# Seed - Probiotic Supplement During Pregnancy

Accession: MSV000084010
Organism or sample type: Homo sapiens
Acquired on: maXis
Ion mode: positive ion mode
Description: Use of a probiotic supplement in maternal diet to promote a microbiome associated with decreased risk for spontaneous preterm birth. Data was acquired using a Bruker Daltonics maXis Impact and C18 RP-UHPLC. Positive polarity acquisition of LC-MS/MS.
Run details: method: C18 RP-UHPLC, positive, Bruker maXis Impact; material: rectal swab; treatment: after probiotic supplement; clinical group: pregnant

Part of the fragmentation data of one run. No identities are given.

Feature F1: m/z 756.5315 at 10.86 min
'115.961','16'
'117.959','30'
'186.127','23'
'380.243','42'
'387.235','16'
'409.271','16'
'409.766','18'
'438.286','25'
'447.295','19'
'467.313','43'
'467.807','17'
'496.328','17'
'496.836','30'
'505.333','17'
'525.356','21'
'525.852','31'
'554.375','16'
'612.422','17'
'735.488','20'
'754.511','52'
'754.847','33'
'756.532','1000'

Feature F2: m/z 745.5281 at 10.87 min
'82.037','313'
'87.045','478'
'99.080','449'
'115.072','301'
'115.108','357'
'115.961','669'
'117.090','809'
'118.092','301'
'173.153','1000'
'174.072','404'
'175.131','592'
'233.173','375'
'313.197','353'
'337.098','357'
'371.241','489'
'387.273','452'
'429.281','368'
'438.279','349'
'467.313','412'
'487.326','309'
'563.377','397'
'679.461','313'

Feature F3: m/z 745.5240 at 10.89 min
'99.081','300'
'115.074','303'
'115.112','550'
'115.962','264'
'117.089','887'
'137.105','227'
'157.117','199'
'173.152','1000'
'175.131','580'
'233.172','257'
'311.227','211'
'389.251','291'
'429.275','287'
'447.290','190'
'505.336','209'
'563.388','193'
'737.502','328'

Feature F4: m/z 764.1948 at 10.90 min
'117.092','38'
'117.957','67'
'119.952','60'
'380.238','40'
'641.435','48'
'764.194','1000'

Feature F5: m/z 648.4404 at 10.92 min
'115.961','49'
'117.088','19'
'117.959','53'
'337.104','309'
'338.113','39'
'621.415','39'
'648.442','1000'

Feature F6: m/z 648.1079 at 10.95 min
'115.071','15'
'115.963','16'
'117.089','10'
'117.957','11'
'174.067','9'
'177.124','22'
'191.023','9'
'204.088','10'
'249.065','9'
'331.205','10'
'337.103','117'
'338.109','13'
'365.144','10'
'447.300','14'
'448.296','12'
'467.302','11'
'505.339','11'
'563.375','10'
'621.427','13'
'648.106','1000'

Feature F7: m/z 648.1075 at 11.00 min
'115.075','7'
'115.965','6'
'117.091','12'
'174.070','21'
'175.068','7'
'191.018','6'
'203.095','14'
'232.109','7'
'249.061','7'
'261.133','10'
'313.199','6'
'337.104','60'
'351.221','6'
'409.269','7'
'423.194','7'
'447.295','10'
'481.227','7'
'496.332','7'
'505.334','13'
'563.372','11'
'621.413','16'
'648.107','1000'

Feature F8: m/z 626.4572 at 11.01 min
'117.089','21'
'456.986','23'
'476.992','28'
'477.994','22'
'478.989','27'
'540.008','49'
'541.009','130'
'542.009','25'
'559.021','38'
'622.029','30'
'623.031','1000'
'624.035','277'

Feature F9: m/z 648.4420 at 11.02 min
'115.963','8'
'117.089','7'
'174.071','7'
'175.131','10'
'247.046','5'
'249.063','8'
'262.129','5'
'307.103','6'
'337.104','36'
'338.108','8'
'365.147','6'
'389.249','7'
'438.291','6'
'447.291','7'
'505.332','11'
'563.374','12'
'621.416','8'
'648.441','1000'

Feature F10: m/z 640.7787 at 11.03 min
'117.090','467'
'175.132','315'
'233.175','233'
'313.198','291'
'351.223','450'
'371.236','235'
'380.246','510'
'389.252','649'
'400.261','286'
'409.266','823'
'409.766','339'
'438.287','1000'
'438.791','527'
'447.292','918'
'467.310','657'
'467.812','375'
'496.330','745'
'496.831','263'
'505.333','422'
'554.373','323'
'621.416','362'
'638.431','362'

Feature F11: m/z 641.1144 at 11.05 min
'117.090','550'
'313.196','327'
'351.222','485'
'371.241','238'
'380.245','791'
'380.748','284'
'389.250','892'
'409.268','992'
'409.772','380'
'438.286','949'
'438.789','364'
'447.291','917'
'467.306','1000'
'467.810','366'
'496.328','838'
'496.832','405'
'505.333','430'
'525.348','436'
'554.374','408'
'563.375','252'
'621.417','284'
'638.423','289'

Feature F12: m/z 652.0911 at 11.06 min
'174.070','33'
'249.063','21'
'307.104','21'
'337.104','125'
'338.103','21'
'365.145','20'
'505.337','29'
'563.373','30'
'621.418','33'
'648.110','40'
'648.441','572'
'648.776','1000'
'649.110','650'
'649.443','222'
'649.780','70'

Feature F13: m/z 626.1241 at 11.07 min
'393.968','31'
'394.975','20'
'456.990','20'
'476.997','28'
'477.990','31'
'478.994','36'
'540.006','42'
'541.009','102'
'559.018','37'
'622.030','66'
'623.032','1000'
'624.034','273'

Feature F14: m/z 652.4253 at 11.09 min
'117.090','25'
'174.070','43'
'193.016','26'
'249.058','39'
'261.133','25'
'289.094','27'
'307.104','48'
'337.104','245'
'338.106','25'
'365.147','28'
'423.186','44'
'447.287','34'
'481.231','24'
'505.333','42'
'563.374','31'
'621.420','51'
'648.443','87'
'648.777','546'
'649.110','1000'
'649.446','510'
'649.780','141'
'650.110','33'

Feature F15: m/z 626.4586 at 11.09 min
'117.090','42'
'456.989','21'
'477.989','34'
'478.996','31'
'540.009','23'
'541.011','103'
'542.013','37'
'559.017','41'
'622.032','29'
'623.032','1000'
'624.035','266'

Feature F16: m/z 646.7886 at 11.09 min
'115.962','324'
'174.069','559'
'175.131','374'
'203.093','587'
'233.111','222'
'247.046','271'
'249.064','252'
'337.104','1000'
'380.249','349'
'380.747','235'
'389.246','458'
'409.266','422'
'438.285','813'
'438.788','331'
'447.292','459'
'467.307','314'
'467.814','212'
'496.329','347'
'505.331','371'
'525.348','339'
'563.381','249'
'621.414','372'

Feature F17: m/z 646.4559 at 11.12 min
'99.079','354'
'117.089','604'
'174.069','388'
'203.091','664'
'232.114','432'
'233.109','418'
'233.176','378'
'331.212','489'
'337.108','735'
'380.247','491'
'389.248','1000'
'409.268','538'
'438.290','590'
'447.292','592'
'467.305','872'
'496.830','344'
'505.339','474'
'525.348','479'
'554.368','403'
'563.379','371'
'597.318','356'
'621.419','464'

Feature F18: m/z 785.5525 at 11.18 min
'290.148','19'
'309.069','19'
'764.198','47'
'764.525','82'
'764.863','21'
'765.522','26'
'775.504','18'
'782.181','18'
'782.868','52'
'783.200','59'
'783.538','38'
'783.877','32'
'785.549','1000'

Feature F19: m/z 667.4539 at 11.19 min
'115.071','15'
'115.964','18'
'117.958','12'
'133.973','14'
'225.043','19'
'249.054','12'
'261.132','13'
'290.154','15'
'380.246','12'
'505.348','15'
'582.413','11'
'648.112','25'
'648.446','26'
'648.787','13'
'667.454','1000'

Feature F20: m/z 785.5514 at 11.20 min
'115.962','58'
'337.105','27'
'764.192','129'
'764.528','177'
'764.858','116'
'765.193','42'
'782.190','35'
'782.865','116'
'783.190','110'
'783.540','111'
'783.877','56'
'785.549','1000'

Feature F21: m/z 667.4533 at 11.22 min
'115.964','12'
'117.960','9'
'247.050','9'
'366.148','6'
'447.287','13'
'497.328','6'
'563.388','7'
'603.309','6'
'648.443','7'
'648.776','12'
'664.469','8'
'665.464','6'
'667.455','1000'

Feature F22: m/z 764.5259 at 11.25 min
'447.288','5'
'467.305','8'
'505.339','6'
'764.525','1000'

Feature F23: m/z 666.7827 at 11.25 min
'117.958','23'
'409.268','60'
'438.289','18'
'438.797','21'
'467.319','32'
'496.835','19'
'610.349','21'
'621.427','38'
'648.147','22'
'648.448','25'
'648.785','19'
'663.468','28'
'666.782','1000'

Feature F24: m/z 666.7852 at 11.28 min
'115.962','68'
'117.089','28'
'313.199','28'
'389.251','43'
'409.266','49'
'447.297','36'
'467.309','33'
'467.799','26'
'496.322','27'
'496.829','33'
'621.418','30'
'661.443','26'
'663.286','27'
'663.479','42'
'664.464','45'
'666.781','1000'

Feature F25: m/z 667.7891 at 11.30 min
'447.295','6'
'667.789','1000'

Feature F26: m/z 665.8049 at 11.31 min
'157.103','377'
'351.724','354'
'389.253','505'
'409.261','879'
'409.769','636'
'429.286','357'
'438.296','397'
'438.787','380'
'447.293','761'
'467.304','360'
'496.331','522'
'496.829','579'
'505.332','613'
'525.353','589'
'563.382','764'
'564.375','391'
'603.414','434'
'621.428','670'
'641.439','417'
'661.981','340'
'663.468','1000'

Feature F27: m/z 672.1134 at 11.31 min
'174.073','32'
'249.061','28'
'251.055','30'
'305.100','22'
'505.339','38'
'667.790','80'
'668.122','199'
'668.357','31'
'668.457','1000'
'668.795','947'
'669.126','428'
'669.302','22'
'669.464','70'
'669.800','29'
'672.113','113'

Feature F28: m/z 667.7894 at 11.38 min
'667.113','7'
'667.455','900'
'667.789','1000'
'668.124','608'

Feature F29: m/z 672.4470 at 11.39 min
'117.091','40'
'158.963','42'
'261.134','62'
'307.102','59'
'337.103','54'
'417.269','40'
'561.374','41'
'563.392','40'
'597.311','41'
'621.416','52'
'642.102','63'
'667.789','78'
'668.130','148'
'668.459','222'
'668.794','844'
'669.128','1000'
'669.461','389'
'669.788','103'
'672.450','408'

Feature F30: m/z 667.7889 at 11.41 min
'667.109','5'
'667.455','902'
'667.789','1000'
'668.124','621'

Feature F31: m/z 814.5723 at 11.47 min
'226.948','39'
'667.467','33'
'667.773','47'
'668.120','43'
'764.185','42'
'764.528','62'
'764.850','44'
'814.574','1000'

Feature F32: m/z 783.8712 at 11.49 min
'90.975','42'
'216.920','24'
'667.795','79'
'668.119','55'
'668.477','28'
'686.801','25'
'764.203','159'
'764.447','32'
'764.525','169'
'764.861','185'
'781.194','83'
'782.190','62'
'783.874','1000'

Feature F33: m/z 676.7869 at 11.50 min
'99.080','50'
'115.073','62'
'226.953','51'
'311.181','52'
'337.104','178'
'350.216','45'
'365.139','280'
'366.138','72'
'408.264','79'
'418.982','49'
'438.287','86'
'466.296','83'
'467.301','52'
'495.823','51'
'496.334','56'
'503.321','45'
'525.346','86'
'563.380','47'
'602.406','47'
'661.455','66'
'661.783','85'
'676.787','1000'

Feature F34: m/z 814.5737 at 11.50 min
'226.949','57'
'667.454','72'
'667.788','79'
'668.114','52'
'687.474','41'
'764.190','157'
'764.517','43'
'764.858','57'
'814.574','1000'

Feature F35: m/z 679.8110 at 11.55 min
'322.204','78'
'337.102','197'
'351.225','103'
'365.137','332'
'366.140','132'
'389.250','86'
'409.267','240'
'437.276','115'
'438.287','170'
'438.783','108'
'445.279','90'
'467.309','147'
'496.328','114'
'525.348','88'
'661.448','100'
'661.780','107'
'662.119','83'
'676.787','1000'
'677.121','981'
'677.456','935'
'677.788','437'
'678.118','193'

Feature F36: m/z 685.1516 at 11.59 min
'90.974','414'
'216.921','515'
'218.918','339'
'226.947','564'
'380.246','520'
'438.788','392'
'467.309','757'
'496.834','484'
'525.843','467'
'563.380','361'
'641.921','335'
'667.450','1000'
'667.781','462'
'676.630','357'
'681.479','387'
'681.871','401'
'682.155','467'
'683.450','344'

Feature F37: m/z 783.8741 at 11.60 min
'226.951','17'
'265.958','12'
'467.308','16'
'686.795','19'
'687.130','32'
'764.189','42'
'764.533','42'
'764.851','30'
'765.201','28'
'781.182','26'
'782.197','14'
'783.872','1000'

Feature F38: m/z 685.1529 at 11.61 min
'158.963','653'
'226.954','694'
'438.287','824'
'447.290','819'
'467.299','442'
'496.320','452'
'505.334','774'
'563.378','497'
'621.412','432'
'622.424','452'
'667.452','778'
'667.790','769'
'668.130','547'
'679.463','523'
'681.844','754'
'682.169','1000'
'682.925','613'

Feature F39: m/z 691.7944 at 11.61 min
'90.974','73'
'158.963','53'
'216.919','73'
'661.447','43'
'662.140','46'
'667.452','172'
'667.795','233'
'668.116','77'
'668.455','58'
'686.795','48'
'687.476','87'
'687.808','280'
'688.139','1000'
'688.473','755'
'688.805','246'
'691.797','442'

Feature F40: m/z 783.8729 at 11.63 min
'129.985','10'
'226.952','22'
'467.314','10'
'686.791','17'
'687.135','26'
'687.476','19'
'687.794','10'
'764.190','42'
'764.525','20'
'764.865','16'
'765.199','9'
'765.530','9'
'781.196','11'
'782.192','11'
'783.874','1000'

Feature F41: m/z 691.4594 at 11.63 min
'158.966','26'
'226.950','37'
'667.455','28'
'667.791','24'
'668.119','40'
'686.806','29'
'687.142','61'
'687.469','276'
'687.805','1000'
'688.140','915'
'688.472','442'
'688.813','126'
'689.142','26'
'691.461','177'

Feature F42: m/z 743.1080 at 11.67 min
'158.964','71'
'216.923','64'
'226.950','68'
'265.962','42'
'686.800','833'
'687.139','1000'
'687.472','499'
'687.805','248'
'688.148','74'
'739.763','39'

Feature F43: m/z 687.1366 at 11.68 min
'685.438','7'
'687.137','1000'

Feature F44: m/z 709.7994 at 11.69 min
'226.950','20'
'365.135','38'
'366.142','28'
'686.802','897'
'687.138','1000'
'687.473','647'
'687.806','332'
'688.136','103'
'688.475','49'
'706.146','49'
'706.478','48'
'706.816','53'
'707.161','46'
'708.176','28'

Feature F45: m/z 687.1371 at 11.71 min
'686.459','7'
'686.802','865'
'687.137','1000'
'687.471','633'

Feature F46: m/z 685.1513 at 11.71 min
'81.031','814'
'129.986','619'
'197.113','651'
'226.949','707'
'380.248','753'
'389.250','674'
'409.767','711'
'438.286','795'
'438.791','1000'
'447.295','679'
'467.307','953'
'467.805','790'
'496.327','730'
'621.426','846'
'679.474','870'
'682.148','958'

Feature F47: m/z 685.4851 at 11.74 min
'90.975','409'
'157.101','446'
'158.963','418'
'175.131','431'
'371.238','443'
'380.245','669'
'389.251','817'
'409.267','638'
'438.289','723'
'447.296','733'
'467.312','1000'
'496.328','833'
'525.349','484'
'621.422','437'
'679.456','509'
'681.786','814'

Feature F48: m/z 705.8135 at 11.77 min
'90.975','22'
'158.964','38'
'216.924','20'
'226.949','71'
'265.961','34'
'365.137','56'
'686.800','1000'
'687.137','922'
'687.472','464'
'687.811','163'
'687.879','26'
'688.146','35'
'705.811','615'

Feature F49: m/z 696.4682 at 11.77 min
'80.947','52'
'90.976','48'
'129.985','70'
'158.962','132'
'216.921','101'
'226.950','247'
'337.111','41'
'467.309','57'
'495.327','60'
'524.346','42'
'680.792','89'
'681.472','46'
'694.136','57'
'696.467','1000'

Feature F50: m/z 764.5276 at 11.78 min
'129.982','43'
'158.964','106'
'216.920','62'
'226.953','87'
'265.965','44'
'686.807','127'
'687.141','121'
'687.477','162'
'687.806','85'
'705.478','51'
'705.802','44'
'764.526','1000'

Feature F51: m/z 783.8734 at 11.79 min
'216.922','7'
'226.952','11'
'438.280','7'
'686.799','25'
'687.135','24'
'687.461','10'
'764.193','6'
'764.544','5'
'781.190','11'
'782.195','7'
'783.874','1000'

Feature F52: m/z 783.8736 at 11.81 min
'686.804','14'
'687.129','9'
'687.799','5'
'781.181','5'
'783.872','1000'

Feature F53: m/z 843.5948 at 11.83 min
'90.977','56'
'158.963','103'
'200.949','56'
'216.922','63'
'226.947','148'
'265.959','78'
'687.140','77'
'687.800','57'
'706.486','105'
'783.532','90'
'783.878','180'
'784.210','206'
'784.550','76'
'784.889','67'
'843.595','1000'

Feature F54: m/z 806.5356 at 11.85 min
'158.963','72'
'226.948','77'
'265.962','72'
'337.101','50'
'686.799','140'
'687.465','69'
'687.807','48'
'706.157','48'
'783.542','780'
'783.872','1000'
'784.211','609'
'784.531','212'
'784.882','177'
'785.552','53'
'802.549','49'
'802.889','156'
'803.211','59'
'803.555','80'
'803.888','82'

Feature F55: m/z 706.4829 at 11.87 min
'90.978','8'
'129.989','12'
'158.962','18'
'200.951','8'
'216.923','6'
'226.951','24'
'365.135','30'
'496.321','6'
'661.443','6'
'686.801','179'
'687.138','145'
'687.473','96'
'687.804','31'
'688.137','7'
'706.483','1000'

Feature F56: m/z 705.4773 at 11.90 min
'129.983','27'
'216.923','21'
'226.951','152'
'265.962','22'
'365.135','68'
'409.266','23'
'438.785','17'
'496.325','19'
'686.805','178'
'687.137','324'
'687.469','168'
'687.800','37'
'688.135','43'
'703.505','19'
'705.477','1000'

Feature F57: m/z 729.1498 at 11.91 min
'90.975','72'
'158.964','79'
'216.924','58'
'226.951','111'
'265.959','62'
'685.434','222'
'686.452','72'
'686.807','116'
'687.158','48'
'687.468','57'
'705.484','79'
'705.815','105'
'706.146','799'
'706.483','1000'
'706.727','52'
'706.817','812'
'707.146','225'
'707.482','139'
'710.810','45'
'711.134','45'

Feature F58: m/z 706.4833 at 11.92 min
'158.964','7'
'226.952','7'
'365.141','6'
'686.799','26'
'687.132','34'
'687.469','21'
'687.806','9'
'706.484','1000'

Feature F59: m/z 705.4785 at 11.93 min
'158.962','71'
'226.951','154'
'265.959','35'
'313.191','28'
'355.068','29'
'365.138','67'
'389.246','29'
'467.320','30'
'496.334','39'
'505.346','33'
'525.846','34'
'683.912','29'
'686.802','280'
'687.137','280'
'687.473','114'
'687.540','33'
'687.803','58'
'688.130','34'
'701.221','29'
'703.505','29'
'705.475','1000'

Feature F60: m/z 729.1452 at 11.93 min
'90.976','47'
'158.964','80'
'216.924','59'
'218.919','96'
'226.952','119'
'685.435','86'
'686.459','70'
'686.804','97'
'705.479','141'
'705.806','76'
'706.149','931'
'706.390','41'
'706.482','1000'
'706.818','688'
'707.152','401'
'707.481','149'
'725.495','48'
'726.179','65'

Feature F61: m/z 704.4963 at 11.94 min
'81.027','182'
'90.976','385'
'99.082','178'
'129.986','246'
'158.965','203'
'197.974','188'
'216.924','338'
'226.949','1000'
'337.106','180'
'365.141','458'
'366.142','203'
'380.252','203'
'505.331','178'
'686.802','750'
'687.133','503'
'687.470','542'
'687.816','231'
'700.655','186'
'701.218','229'
'701.513','171'
'701.567','197'

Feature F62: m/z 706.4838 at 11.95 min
'226.949','6'
'365.138','7'
'686.803','20'
'687.132','11'
'687.470','8'
'687.819','6'
'706.483','1000'

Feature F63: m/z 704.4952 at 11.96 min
'115.960','249'
'129.988','239'
'158.962','455'
'206.140','196'
'226.951','1000'
'265.959','281'
'298.866','214'
'313.205','221'
'365.134','789'
'380.237','231'
'409.265','294'
'438.289','208'
'467.304','319'
'467.807','259'
'496.330','239'
'525.348','229'
'583.399','224'
'677.262','196'
'686.800','399'
'687.141','395'
'687.477','372'
